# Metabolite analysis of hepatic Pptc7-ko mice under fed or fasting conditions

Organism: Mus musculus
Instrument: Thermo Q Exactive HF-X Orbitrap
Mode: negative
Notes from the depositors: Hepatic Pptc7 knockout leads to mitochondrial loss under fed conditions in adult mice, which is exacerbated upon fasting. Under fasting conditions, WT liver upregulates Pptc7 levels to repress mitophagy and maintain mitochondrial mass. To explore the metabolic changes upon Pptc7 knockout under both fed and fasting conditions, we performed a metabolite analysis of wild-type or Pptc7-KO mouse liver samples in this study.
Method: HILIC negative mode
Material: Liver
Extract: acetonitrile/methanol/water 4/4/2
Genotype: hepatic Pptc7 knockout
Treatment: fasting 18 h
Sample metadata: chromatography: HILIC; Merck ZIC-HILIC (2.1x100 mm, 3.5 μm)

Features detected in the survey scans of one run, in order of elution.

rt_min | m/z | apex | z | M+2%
11.73 | 468.8453 | 1.7e6 | - | -
11.73 | 450.8347 | 1.6e6 | 1 | -
11.73 | 196.9026 | 1.0e6 | - | -
11.73 | 829.2756 | 6.5e5 | - | -
11.73 | 505.8657 | 6.1e5 | - | -
11.74 | 370.8683 | 5.8e6 | 1 | -
11.74 | 231.0311 | 5.2e6 | 2 | -
11.74 | 260.5127 | 4.7e6 | - | -
11.74 | 272.8831 | 3.4e6 | - | -
11.74 | 336.8982 | 2.0e6 | 1 | 9
11.74 | 522.0331 | 2.0e6 | - | -
11.74 | 347.4954 | 2.0e6 | 2 | -
11.74 | 311.9013 | 1.6e6 | - | -
11.74 | 293.8907 | 1.5e6 | - | -
11.74 | 442.0165 | 1.3e6 | 1 | -
11.74 | 564.8330 | 9.9e5 | 1 | -
11.74 | 338.4899 | 9.8e5 | - | -
11.74 | 229.0824 | 9.0e5 | - | -
11.74 | 273.8827 | 7.2e5 | - | -
11.74 | 261.0141 | 7.2e5 | - | -
11.74 | 130.9563 | 6.9e5 | - | -
11.74 | 492.6527 | 6.8e5 | - | -
11.74 | 356.5007 | 6.6e5 | - | -
11.74 | 412.8243 | 6.2e5 | 1 | -
11.74 | 334.8725 | 5.9e5 | - | -
11.74 | 208.5342 | 5.9e5 | - | -
11.74 | 395.4896 | 5.8e5 | - | -
11.74 | 350.8601 | 5.8e5 | - | -
11.75 | 208.9340 | 4.4e6 | - | -
11.75 | 210.9310 | 1.6e6 | - | -
11.75 | 430.8354 | 1.3e6 | 1 | -
11.75 | 554.1229 | 1.1e6 | 1 | -
11.75 | 484.0483 | 9.8e5 | - | -
11.76 | 286.9117 | 1.2e6 | - | -
11.76 | 294.8881 | 7.3e5 | - | -
11.77 | 233.9237 | 3.9e6 | - | -
11.77 | 142.0500 | 1.9e6 | - | -
11.77 | 200.0558 | 1.5e6 | 1 | -
11.77 | 314.9298 | 1.3e6 | - | -
11.77 | 236.9527 | 1.2e6 | 1 | -
